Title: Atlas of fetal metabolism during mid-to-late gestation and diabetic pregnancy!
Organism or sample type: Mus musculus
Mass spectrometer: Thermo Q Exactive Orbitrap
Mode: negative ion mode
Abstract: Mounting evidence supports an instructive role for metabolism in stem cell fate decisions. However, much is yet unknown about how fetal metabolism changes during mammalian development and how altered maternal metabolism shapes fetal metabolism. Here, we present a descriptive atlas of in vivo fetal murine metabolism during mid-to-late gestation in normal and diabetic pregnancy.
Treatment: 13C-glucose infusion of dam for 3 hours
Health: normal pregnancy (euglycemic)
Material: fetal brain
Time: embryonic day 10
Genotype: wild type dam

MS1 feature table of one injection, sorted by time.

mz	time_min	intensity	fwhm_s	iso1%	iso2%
172.9558	8.28	3.2e4	44	-	-
387.0758	8.28	2.7e4	25	-	-
372.9681	8.28	2.3e4	12	-	-
280.1016	8.34	1.5e5	19	14	-
80.9728	8.34	1.2e5	19	-	-
203.0651	8.34	8.8e4	22	-	-
366.0406	8.34	7.6e4	15	-	-
129.0222	8.34	4.6e4	28	-	-
313.0017	8.34	4.5e4	38	-	-
212.9996	8.34	3.9e4	16	-	-
424.9996	8.34	3.2e4	15	-	-
224.0214	8.34	3.1e4	18	-	-
215.0308	8.34	2.5e4	12	-	-
295.0674	8.34	1.6e4	16	-	-
391.0294	8.38	1.0e5	18	-	-
408.0436	8.38	9.3e4	18	-	-
426.0535	8.38	8.0e4	22	-	-
191.0105	8.38	7.9e4	41	-	-
272.9998	8.38	7.8e4	15	-	-
291.0102	8.38	7.5e4	15	-	-
208.9949	8.38	5.1e4	22	-	-
443.0097	8.38	4.9e4	18	-	-
190.9991	8.38	4.7e4	19	-	-
209.0179	8.38	4.3e4	28	-	-
129.0122	8.38	4.2e4	28	-	-
191.0358	8.38	3.9e4	25	-	-
147.0149	8.38	3.3e4	19	-	-
347.9981	8.38	3.2e4	15	-	-
417.0492	8.38	3.1e4	13	-	-
185.0796	8.38	2.3e4	148	-	-
217.0138	8.38	2.0e4	19	-	-
188.0180	8.38	2.0e4	22	-	-
393.0917	8.44	1.5e5	19	-	-
229.0810	8.44	7.3e4	22	-	-
210.0140	8.44	7.3e4	19	-	-
604.1258	8.44	7.1e4	13	-	-
421.1130	8.44	7.0e4	19	-	-
210.0474	8.44	6.4e4	13	-	-
517.1081	8.44	5.3e4	22	-	-
182.9776	8.44	3.1e4	25	-	-
326.0360	8.44	3.0e4	16	-	-
399.0387	8.44	2.9e4	19	-	-
209.0112	8.44	2.9e4	19	-	-
243.0854	8.44	2.8e4	19	-	-
635.0680	8.44	2.7e4	13	-	-
185.0549	8.44	1.9e4	16	-	-
114.9560	8.44	1.8e4	497	-	-
94.9685	8.44	1.7e4	47	-	-
817.1044	8.49	2.6e5	16	34	15
211.0235	8.49	2.5e5	19	-	-
843.1301	8.49	2.2e5	13	-	-
258.0364	8.49	1.7e5	19	-	-
443.0428	8.49	1.4e5	16	-	-
171.0390	8.49	1.2e5	19	-	-
654.0778	8.49	9.9e4	13	-	-
289.9927	8.49	9.8e4	13	-	-
248.0391	8.49	7.0e4	28	-	-
189.0495	8.49	5.0e4	16	-	-
606.1104	8.49	4.9e4	13	-	-
839.0859	8.49	4.7e4	13	-	-
288.0036	8.49	4.5e4	19	-	-
515.0514	8.49	4.3e4	16	-	-
102.9683	8.49	3.6e4	13	-	-
534.0605	8.49	3.0e4	13	-	-
265.9840	8.49	2.7e4	13	-	-
78.9493	8.49	2.6e4	35	-	-
193.0125	8.49	2.6e4	13	-	-
499.0378	8.49	2.6e4	13	-	-
134.9591	8.49	1.7e4	28	-	-
122.0227	8.55	2.6e5	25	-	-
379.0254	8.55	2.2e5	13	-	-
613.1350	8.55	2.0e5	19	28	-
637.0532	8.55	1.4e5	16	22	-
178.0328	8.55	1.3e5	19	-	-
210.0582	8.55	1.2e5	22	-	-
305.5411	8.55	7.4e4	19	-	-
202.0700	8.55	7.0e4	25	-	-
364.0249	8.55	6.9e4	13	-	-
628.0520	8.55	6.4e4	19	-	-
150.0378	8.55	4.3e4	16	-	-
117.0035	8.55	3.2e4	16	-	-
339.0545	8.55	3.0e4	19	-	-
616.1445	8.55	2.8e4	16	-	-
151.5186	8.55	2.2e4	13	-	-
205.1577	8.55	2.1e4	323	-	-
204.9967	8.55	1.9e4	32	-	-
279.0338	8.55	1.8e4	13	-	-
158.0802	8.55	1.8e4	13	-	-
273.0361	8.60	2.9e5	19	12	11
243.0254	8.60	2.6e5	16	-	-
168.9886	8.60	2.1e5	19	-	-
149.0345	8.60	2.0e5	19	-	-
562.0788	8.60	2.0e5	13	-	-
84.0072	8.60	1.9e5	483	-	-
346.0530	8.60	1.3e5	22	-	-
73.0277	8.60	1.2e5	31	-	-
429.0289	8.60	1.1e5	22	41	-
465.9976	8.60	9.7e4	22	-	-
147.0473	8.60	9.0e4	22	-	-
253.0481	8.60	8.2e4	28	-	-
431.0350	8.60	7.5e4	28	-	-
209.9961	8.60	7.2e4	16	-	-
400.0522	8.60	5.5e4	16	-	-
260.9913	8.60	4.2e4	13	-	-
147.0105	8.60	4.2e4	41	-	-
171.9986	8.60	3.9e4	19	-	-
385.0607	8.60	3.8e4	22	-	-
224.0808	8.60	2.7e4	617	-	-
290.9656	8.60	2.4e4	19	-	-
131.0240	8.60	2.3e4	31	-	-
280.0110	8.60	2.2e4	31	-	-
205.0331	8.60	2.0e4	25	-	-
208.0161	8.60	1.9e4	28	-	-
152.0695	8.60	1.7e4	28	-	-
247.0633	8.60	1.7e4	22	-	-
105.9339	8.60	1.7e4	31	-	-
118.9965	8.60	1.6e4	16	-	-
163.0227	8.65	1.5e5	53	-	-
115.0484	8.65	1.4e5	25	-	-
398.1273	8.65	1.3e5	22	16	-
193.0258	8.65	1.0e5	22	-	-
373.0263	8.65	8.3e4	16	-	-
233.0759	8.65	8.3e4	22	-	-
113.0223	8.65	7.5e4	25	-	-
172.0229	8.65	4.9e4	31	-	-
146.0260	8.65	4.0e4	22	-	-
492.0628	8.70	2.6e5	13	-	-
140.0261	8.70	2.0e5	16	-	-
219.9759	8.70	1.9e5	25	-	-
239.0322	8.70	1.8e5	19	-	-
161.9916	8.70	1.7e5	16	-	-
177.0384	8.70	8.9e4	22	-	-
295.0790	8.70	8.0e4	13	-	-
454.5680	8.70	7.2e4	16	36	-
140.0170	8.70	7.0e4	16	-	-
217.9868	8.70	6.8e4	13	-	-
323.0752	8.70	6.4e4	13	-	-
160.0228	8.70	4.6e4	35	-	-
139.9876	8.70	4.2e4	19	-	-
179.9895	8.70	4.0e4	13	-	-
120.0183	8.70	3.7e4	19	-	-
157.0122	8.70	3.5e4	31	-	-
567.0366	8.70	3.3e4	13	-	-
350.0468	8.70	3.2e4	16	-	-
195.9673	8.70	3.2e4	12	-	-
167.9951	8.70	3.0e4	12	-	-
382.5475	8.70	2.4e4	13	-	-
166.0641	8.70	2.0e4	25	-	-
136.9892	8.70	1.9e4	25	-	-
303.0106	8.76	2.4e5	16	-	-
351.0969	8.76	9.6e4	16	-	-
260.0868	8.76	9.6e4	16	-	-
141.0068	8.76	9.4e4	19	-	-
145.0305	8.76	8.6e4	19	-	-
145.0179	8.76	8.1e4	16	-	-
219.0600	8.76	7.3e4	16	-	-
264.0341	8.76	7.0e4	16	-	-
182.9701	8.76	6.9e4	79	-	-
223.9919	8.76	5.2e4	16	-	-
447.0925	8.76	4.2e4	13	-	-
254.6959	8.76	3.5e4	12	-	-
123.0179	8.76	3.2e4	19	-	-
100.0102	8.76	2.4e4	16	-	-
140.0040	8.81	1.9e5	19	-	-
140.0278	8.81	1.8e5	25	-	-
266.0862	8.81	1.5e5	19	-	-
259.9687	8.81	1.3e5	9	-	-
347.0372	8.81	1.0e5	19	28	-
274.1389	8.81	9.3e4	19	-	-
308.0028	8.81	7.3e4	9	-	-
182.9534	8.81	6.9e4	57	-	-
104.0325	8.81	6.4e4	16	-	-
179.9953	8.81	4.0e4	16	-	-
622.0639	8.81	3.9e4	16	-	-
93.0158	8.81	3.8e4	688	-	-
231.0253	8.81	3.7e4	13	-	-
167.0077	8.81	3.5e4	19	-	-
246.0712	8.81	2.4e4	19	-	-
96.9780	8.86	3.1e5	19	-	-
672.9332	8.86	2.0e5	9	-	-
770.9101	8.86	1.5e5	9	-	-
229.0098	8.86	1.3e5	25	18	-
523.9945	8.86	8.9e4	13	-	-
145.0189	8.86	6.1e4	13	-	-
96.9417	8.86	6.0e4	22	-	-
553.8971	8.86	4.9e4	22	-	-
455.9210	8.86	4.3e4	13	-	-
239.9910	8.86	4.2e4	13	-	-
144.0280	8.86	2.0e4	16	-	-
254.2469	8.86	1.9e4	41	-	-
144.0644	8.86	1.7e4	28	-	-
629.8915	8.91	2.5e5	16	-	-
322.0420	8.91	1.5e5	19	-	-
194.9946	8.91	1.3e5	19	-	-
395.9975	8.91	1.2e5	13	-	-
96.9804	8.91	1.1e5	28	-	-
138.0176	8.91	9.0e4	28	-	-
326.9860	8.91	7.9e4	16	-	-
280.0333	8.91	7.9e4	22	-	-
749.8503	8.91	6.6e4	13	-	-
78.9645	8.91	6.4e4	13	-	-
194.9806	8.91	5.2e4	16	-	-
139.0049	8.91	3.1e4	44	-	-
336.0592	8.91	3.1e4	13	-	-
847.8235	8.91	2.4e4	16	-	-
221.0581	8.91	2.2e4	13	-	-
158.9232	8.97	3.1e5	19	-	-
118.9495	8.97	1.8e5	38	-	-
308.0551	8.97	1.6e5	41	-	-
727.8677	8.97	1.6e5	16	-	-
178.9380	8.97	1.3e5	19	-	-
292.9755	8.97	1.2e5	22	-	-
182.0075	8.97	1.0e5	31	-	-
292.8629	8.97	9.5e4	19	-	-
136.9599	8.97	7.8e4	41	-	-
825.8437	8.97	7.7e4	16	-	-
136.9475	8.97	6.9e4	28	-	-
220.8818	8.97	6.1e4	22	-	-
196.8926	8.97	4.7e4	44	-	-
166.9999	8.97	4.1e4	16	-	-
73.2303	8.97	4.0e4	16	-	-
490.8769	8.97	3.8e4	16	-	-
420.0182	8.97	3.2e4	16	-	-
495.8625	8.97	2.8e4	13	-	-
102.0622	8.97	2.6e4	629	-	-
511.9585	8.97	2.2e4	22	-	-
96.9707	9.02	3.1e5	19	-	-
586.8494	9.02	3.0e5	19	-	-
133.0279	9.02	2.5e5	13	-	-
216.9262	9.02	2.4e5	41	-	-
194.9540	9.02	2.2e5	22	-	-
140.9152	9.02	1.9e5	19	-	-
96.9739	9.02	1.9e5	13	-	-
96.9930	9.02	1.3e5	16	-	-
135.9429	9.02	1.2e5	31	-	-
194.9621	9.02	9.8e4	13	-	-
684.8254	9.02	9.7e4	16	-	-
122.9048	9.02	9.3e4	19	-	-
398.8829	9.02	8.1e4	19	-	-
176.9258	9.02	7.1e4	19	-	-
176.9418	9.02	7.0e4	13	-	-
489.9894	9.02	7.0e4	22	-	-
198.9156	9.02	6.8e4	41	-	-
195.0171	9.02	6.6e4	13	-	-
177.0018	9.02	6.5e4	25	-	-
203.0649	9.02	6.4e4	19	-	-
238.8920	9.02	6.0e4	19	-	-
152.9249	9.02	5.2e4	53	-	-
782.8018	9.02	5.0e4	13	-	-
194.9589	9.02	4.8e4	13	-	-
176.9102	9.02	3.9e4	22	-	-
387.1143	9.02	3.6e4	19	-	-
180.9499	9.02	3.6e4	41	-	-
194.9851	9.02	3.4e4	13	-	-
194.8706	9.02	3.3e4	16	-	-
624.7975	9.02	3.2e4	25	-	-
78.9502	9.02	3.0e4	22	-	-
325.1817	9.02	2.7e4	38	-	-
336.8684	9.02	2.3e4	13	-	-
293.1737	9.02	1.7e4	50	-	-
277.0313	9.07	3.1e5	22	-	-
194.9157	9.07	2.4e5	13	-	-
71.0119	9.07	2.2e5	9	-	-
96.9614	9.07	1.4e5	16	-	-
296.0059	9.07	1.3e5	90	-	-
133.0016	9.07	1.2e5	13	-	-
133.0220	9.07	1.1e5	16	-	-
105.0173	9.07	1.1e5	35	-	-
543.0255	9.07	1.1e5	16	-	-
496.8587	9.07	1.1e5	19	-	-
96.9755	9.07	8.5e4	25	-	-
96.9728	9.07	8.2e4	19	-	-
194.9248	9.07	7.6e4	13	-	-
134.0311	9.07	6.8e4	16	-	-
222.0598	9.07	6.8e4	19	-	-
78.9493	9.07	5.1e4	19	-	-
179.0291	9.07	5.0e4	16	-	-
137.9384	9.07	4.5e4	35	-	-
318.8582	9.07	3.9e4	19	-	-
220.1448	9.07	2.9e4	113	-	-
573.9620	9.07	2.6e4	19	-	-
314.8901	9.07	2.0e4	35	-	-
143.0328	9.07	1.9e4	13	-	-
510.8561	9.12	2.7e5	28	-	-
276.0228	9.12	1.8e5	16	-	-
133.0054	9.12	1.5e5	22	-	-
608.8325	9.12	1.4e5	25	-	-
133.9987	9.12	1.4e5	13	-	-
161.0433	9.12	1.4e5	22	-	-
132.9716	9.12	1.2e5	16	-	-
133.0203	9.12	1.1e5	19	-	-
194.9710	9.12	9.8e4	13	-	-
738.9785	9.12	8.7e4	16	-	-
135.0019	9.12	8.4e4	13	-	-
706.8081	9.12	7.2e4	22	-	-
504.0071	9.12	7.2e4	31	-	-
404.0497	9.12	6.9e4	41	-	-
448.0593	9.12	6.4e4	19	-	-
836.9540	9.12	5.6e4	13	-	-
641.0012	9.12	5.0e4	19	-	-
114.9879	9.12	5.0e4	9	-	-
804.7825	9.12	4.5e4	22	-	-
450.0661	9.12	3.7e4	19	-	-
336.9511	9.12	3.7e4	12	-	-
428.8532	9.12	3.6e4	31	-	-
374.9444	9.12	3.2e4	16	-	-
232.9775	9.12	3.2e4	66	-	-
434.9269	9.12	2.5e4	12	-	-
512.8581	9.12	2.2e4	16	-	-
238.9749	9.18	1.7e5	16	17	-
265.0406	9.18	1.6e5	28	-	-
262.0305	9.18	1.6e5	22	26	-
454.9727	9.18	1.4e5	22	25	-
274.0231	9.18	1.2e5	12	-	-
360.0065	9.18	7.8e4	22	-	-
363.0167	9.18	7.5e4	25	-	-
72.9912	9.18	6.3e4	22	-	-
601.9832	9.18	5.8e4	22	-	-
299.0125	9.18	4.7e4	25	-	-
362.0109	9.18	4.7e4	16	-	-
72.0153	9.18	4.6e4	16	-	-
179.0796	9.18	4.6e4	19	-	-
237.9787	9.18	4.2e4	12	-	-
192.0492	9.18	3.7e4	12	-	-
552.9484	9.18	3.4e4	19	-	-
457.9827	9.18	3.0e4	19	-	-
728.7890	9.18	2.9e4	22	-	-
88.0021	9.18	2.6e4	79	-	-
252.9710	9.18	2.5e4	16	-	-
216.9139	9.18	2.5e4	31	-	-
131.0692	9.18	2.0e4	19	-	-
246.9596	9.18	2.0e4	16	-	-
158.0800	9.18	1.8e4	35	-	-
334.8770	9.23	2.5e5	35	-	-
189.0495	9.23	2.3e5	19	-	-
132.9939	9.23	2.3e5	19	-	-
269.9757	9.23	2.2e5	16	-	-
134.0327	9.23	1.4e5	16	-	-
132.9915	9.23	1.2e5	13	-	-
292.0410	9.23	1.2e5	16	-	-
200.9841	9.23	9.3e4	19	-	-
182.9897	9.23	8.2e4	41	-	-
132.9892	9.23	8.1e4	16	-	-
133.0035	9.23	7.7e4	22	-	-
135.0363	9.23	7.2e4	19	-	-
432.8529	9.23	6.6e4	35	-	-
632.7766	9.23	5.8e4	25	-	-
96.9550	9.23	5.5e4	16	-	-
182.9374	9.23	5.4e4	41	-	-
367.9516	9.23	5.1e4	16	-	-
236.9005	9.23	4.6e4	44	-	-
198.0022	9.23	4.1e4	22	-	-
390.0168	9.23	4.1e4	13	-	-
366.9476	9.23	3.2e4	13	-	-
306.0201	9.23	3.0e4	13	-	-
258.0364	9.23	2.3e4	32	-	-
150.9779	9.23	2.2e4	13	-	-
254.9113	9.28	2.7e5	44	-	-
338.9859	9.28	1.8e5	13	-	-
387.0069	9.28	1.7e5	19	32	25
133.0500	9.28	1.4e5	605	-	-
303.0099	9.28	1.3e5	16	-	-
502.9473	9.28	7.6e4	22	41	-
348.0227	9.28	7.6e4	16	-	-
312.9750	9.28	7.2e4	19	-	-
341.9958	9.28	6.9e4	13	-	-
412.8665	9.28	6.6e4	31	-	-
250.9700	9.28	6.5e4	19	-	-
534.8000	9.28	6.3e4	28	-	-
293.0442	9.28	6.1e4	16	-	-
532.8374	9.28	5.0e4	19	-	-
304.0131	9.28	4.8e4	16	-	-
417.0175	9.28	4.7e4	22	-	-
484.9833	9.28	4.5e4	19	-	-
630.8133	9.28	4.4e4	19	-	-
352.8875	9.28	4.4e4	41	-	-
406.0309	9.28	4.2e4	41	-	-
730.7521	9.28	3.5e4	19	-	-
135.0072	9.28	3.1e4	47	-	-
272.9456	9.28	2.7e4	16	-	-
356.8589	9.28	2.5e4	13	-	-
250.1429	9.28	1.7e4	25	-	-
380.0197	9.33	2.4e5	19	-	-
402.9652	9.33	1.7e5	19	-	-
411.9924	9.33	1.3e5	19	-	-
319.0409	9.33	1.1e5	35	28	-
190.9494	9.33	1.0e5	16	-	-
242.0320	9.33	6.1e4	22	-	-
434.8604	9.33	4.4e4	19	-	-
336.8845	9.33	4.2e4	19	-	-
410.9511	9.33	4.1e4	16	-	-
321.0476	9.33	3.2e4	19	-	-
454.8348	9.33	3.2e4	16	-	-
288.9264	9.33	3.1e4	13	-	-
330.8768	9.33	2.9e4	35	-	-
232.9002	9.33	2.3e4	31	-	-
289.1132	9.39	2.1e5	16	-	-
326.9710	9.39	8.8e4	16	-	-
426.9104	9.39	8.7e4	16	-	-
304.9799	9.39	7.6e4	31	-	-
